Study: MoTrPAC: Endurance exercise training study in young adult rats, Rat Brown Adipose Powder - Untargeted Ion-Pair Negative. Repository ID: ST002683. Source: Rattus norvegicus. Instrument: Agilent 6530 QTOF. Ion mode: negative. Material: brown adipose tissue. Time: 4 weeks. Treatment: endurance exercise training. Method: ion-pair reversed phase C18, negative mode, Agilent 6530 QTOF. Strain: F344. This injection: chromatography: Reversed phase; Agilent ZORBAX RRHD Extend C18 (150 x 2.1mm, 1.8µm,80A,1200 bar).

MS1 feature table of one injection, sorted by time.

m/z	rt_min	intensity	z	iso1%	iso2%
271.985	9.25	2.6e3	-	-	-
1134.139	9.25	2.5e3	1	30	-
387.972	9.25	2.4e3	-	-	-
1073.155	9.25	2.3e3	2	74	-
1178.665	9.25	2.1e3	2	73	-
960.147	9.26	9.2e3	1	18	-
854.128	9.26	7.0e3	2	55	-
629.135	9.26	6.9e3	1	20	-
1181.672	9.26	6.1e3	2	79	-
311.977	9.26	6.1e3	-	-	-
536.069	9.26	6.0e3	1	26	-
970.637	9.26	5.8e3	1	21	-
1076.655	9.26	4.1e3	1	25	-
308.004	9.26	3.8e3	-	-	-
881.086	9.28	7.7e3	1	22	-
399.047	9.28	7.3e3	-	-	-
1092.120	9.28	7.2e3	1	41	-
523.013	9.28	5.0e3	-	-	-
670.050	9.28	4.6e3	1	27	-
309.954	9.28	3.7e3	-	-	-
971.139	9.28	2.9e3	-	-	-
1087.146	9.28	2.7e3	-	-	-
718.150	9.28	2.7e3	-	-	-
1192.663	9.28	2.7e3	2	74	-
981.627	9.28	2.6e3	-	-	-
198.918	9.28	2.4e3	-	-	-
506.042	9.28	2.2e3	-	-	-
676.064	9.30	9.2e3	1	19	-
557.092	9.30	7.5e3	-	-	-
1120.117	9.30	4.6e3	1	29	-
768.128	9.30	4.3e3	1	37	-
295.006	9.30	4.1e3	-	-	-
1114.107	9.30	3.8e3	1	35	-
181.947	9.30	3.7e3	-	-	-
232.011	9.30	3.0e3	-	-	-
903.067	9.30	2.9e3	1	31	-
1150.216	9.30	2.7e3	-	-	-
163.937	9.31	5.1e3	-	-	-
909.083	9.31	4.1e3	-	-	-
528.024	9.31	3.8e3	-	-	-
404.150	9.31	3.2e3	-	-	-
761.040	9.31	2.5e3	-	-	-
635.122	9.33	5.7e3	1	27	-
1079.173	9.33	5.2e3	1	41	-
322.045	9.33	4.2e3	-	-	-
698.118	9.35	1.1e4	1	29	-
837.087	9.35	8.1e3	1	27	-
1048.122	9.35	5.3e3	1	35	74
1026.141	9.35	5.1e3	-	-	-
626.051	9.35	4.4e3	1	31	-
1009.101	9.35	4.4e3	-	-	-
987.119	9.35	3.4e3	-	-	-
859.067	9.35	3.0e3	-	-	-
1170.124	9.36	4.9e3	1	54	-
820.047	9.36	4.2e3	-	-	-
1179.196	9.36	3.8e3	1	33	-
672.007	9.36	3.4e3	-	-	-
689.047	9.36	3.1e3	-	-	-
1131.102	9.38	8.8e3	1	41	-
133.015	9.38	8.5e3	-	-	-
622.069	9.38	5.6e3	1	25	-
1153.086	9.38	3.5e3	1	33	-
1028.144	9.38	3.4e3	1	32	-
1072.109	9.38	2.5e3	1	51	-
289.018	9.40	4.6e3	-	-	-
953.136	9.40	4.2e3	-	-	-
706.000	9.41	5.6e3	-	-	-
1010.077	9.41	2.7e3	1	48	-
691.051	9.43	1.1e4	1	31	-
704.042	9.43	4.1e3	1	30	-
644.030	9.43	3.6e3	1	22	-
710.058	9.43	3.0e3	-	-	-
975.120	9.43	2.7e3	1	36	-
707.016	9.45	7.5e3	1	29	-
861.075	9.45	6.4e3	1	33	-
1142.117	9.45	6.3e3	1	52	17
798.012	9.45	4.7e3	1	24	-
726.031	9.45	3.0e3	-	-	-
841.097	9.45	2.3e3	1	20	-
954.136	9.45	2.3e3	-	-	-
839.288	9.45	2.2e3	1	46	-
993.114	9.46	8.5e3	1	42	15
524.113	9.46	5.9e3	1	18	-
1015.096	9.46	5.5e3	1	42	-
614.127	9.46	5.3e3	1	26	-
1164.099	9.46	3.4e3	-	-	-
408.016	9.48	4.8e3	-	-	-
803.104	9.48	2.9e3	-	-	-
371.070	9.48	2.2e3	-	-	-
782.144	9.50	5.6e3	1	29	9
259.019	9.50	5.5e3	-	-	-
663.086	9.50	3.0e3	1	32	-
363.034	9.50	2.9e3	-	-	-
676.090	9.50	2.8e3	1	53	29
196.022	9.50	2.2e3	-	-	-
112.986	9.51	2.2e3	-	-	-
354.044	9.53	6.9e3	1	19	-
698.123	9.53	6.7e3	1	23	9
272.089	9.53	6.4e3	-	-	-
130.945	9.53	2.2e3	-	-	-
673.052	9.55	6.7e3	1	24	-
686.122	9.55	4.4e3	1	26	-
695.035	9.55	3.6e3	-	-	-
610.057	9.55	3.3e3	1	28	-
128.017	9.55	3.2e3	-	-	-
821.092	9.55	2.3e3	-	-	-
489.074	9.56	2.8e3	1	36	-
629.102	9.56	2.2e3	-	-	-
851.103	9.58	2.8e3	1	35	-
640.068	9.60	8.3e3	1	22	-
703.063	9.60	6.9e3	1	26	15
725.047	9.60	3.9e3	-	-	-
217.003	9.60	3.9e3	-	-	-
1177.154	9.63	6.9e3	1	36	15
749.189	9.63	6.5e3	1	36	25
404.150	9.63	5.2e3	1	24	-
1183.082	9.65	8.2e3	1	33	-
750.002	9.65	6.2e3	1	25	-
791.082	9.65	6.2e3	1	22	9
576.076	9.65	4.5e3	-	-	-
662.050	9.65	3.8e3	1	42	-
656.032	9.65	3.8e3	-	-	-
834.979	9.65	3.6e3	-	-	-
743.985	9.65	2.2e3	-	-	-
1155.085	9.66	6.0e3	1	30	21
659.008	9.66	5.5e3	-	-	-
1177.068	9.66	3.7e3	1	43	25
834.088	9.66	3.7e3	1	36	-
905.127	9.66	3.4e3	1	44	-
1170.214	9.66	2.8e3	1	55	28
657.991	9.66	2.7e3	-	-	-
566.123	9.66	2.2e3	-	-	-
687.051	9.68	7.7e3	1	29	19
832.032	9.68	3.6e3	-	-	-
382.100	9.68	3.5e3	-	-	-
810.049	9.70	9.0e3	1	23	10
682.128	9.70	8.7e3	1	32	9
1001.088	9.71	7.9e3	1	39	15
1023.069	9.71	4.1e3	1	35	-
207.015	9.71	3.9e3	-	-	-
135.030	9.71	3.5e3	-	-	-
228.997	9.71	2.7e3	-	-	-
160.044	9.73	7.7e3	-	-	-
115.004	9.73	4.5e3	-	-	-
678.097	9.73	4.3e3	1	28	-
245.022	9.73	3.7e3	1	13	-
766.040	9.75	5.4e3	-	-	-
402.996	9.75	5.1e3	-	-	-
393.008	9.75	4.1e3	-	-	-
504.079	9.75	2.6e3	-	-	-
526.996	9.75	2.3e3	-	-	-
184.987	9.76	8.6e3	-	-	-
59.015	9.76	5.6e3	-	-	-
370.980	9.76	4.2e3	-	-	-
363.161	9.76	2.3e3	-	-	-
206.970	9.76	2.3e3	-	-	-
696.144	9.78	1.1e4	-	-	-
381.986	9.78	8.9e3	-	-	-
950.044	9.78	5.2e3	-	-	-
369.277	9.78	4.2e3	1	21	-
849.029	9.78	3.1e3	1	45	-
137.039	9.78	3.0e3	-	-	-
357.090	9.80	9.0e3	-	-	-
195.993	9.80	7.4e3	-	-	-
939.066	9.80	5.7e3	-	-	-
124.009	9.80	3.4e3	-	-	-
953.103	9.80	3.4e3	1	38	-
1026.028	9.80	2.8e3	-	-	-
709.113	9.81	2.9e3	1	37	27
282.954	9.81	2.3e3	-	-	-
670.049	9.83	7.4e3	1	16	-
1057.954	9.83	6.5e3	-	-	-
692.032	9.83	3.1e3	-	-	-
216.910	9.83	2.3e3	-	-	-
904.018	9.84	7.2e3	1	20	12
1001.984	9.84	4.4e3	-	-	-
193.172	9.84	2.8e3	-	-	-
194.929	9.86	1.2e4	-	-	-
806.050	9.86	5.8e3	1	36	-
765.066	9.86	4.2e3	-	-	-
697.147	9.86	3.6e3	-	-	-
760.070	9.86	2.7e3	-	-	-
1124.063	9.88	1.1e4	1	30	-
436.957	9.88	8.0e3	-	-	-
1082.064	9.88	7.5e3	1	40	14
771.078	9.88	4.1e3	-	-	-
540.054	9.88	3.7e3	-	-	-
1102.080	9.88	3.1e3	-	-	-
424.126	9.88	2.4e3	-	-	-
725.097	9.88	2.2e3	-	-	-
662.103	9.89	5.4e3	-	-	-
1048.077	9.89	4.7e3	1	44	-
1002.100	9.89	2.7e3	1	50	-
458.939	9.89	2.4e3	-	-	-
1042.060	9.89	2.3e3	-	-	-
445.949	9.89	2.2e3	-	-	-
360.971	9.91	1.1e4	-	-	-
523.990	9.91	9.1e3	1	17	-
912.076	9.91	6.1e3	1	33	10
1040.963	9.91	5.6e3	1	29	-
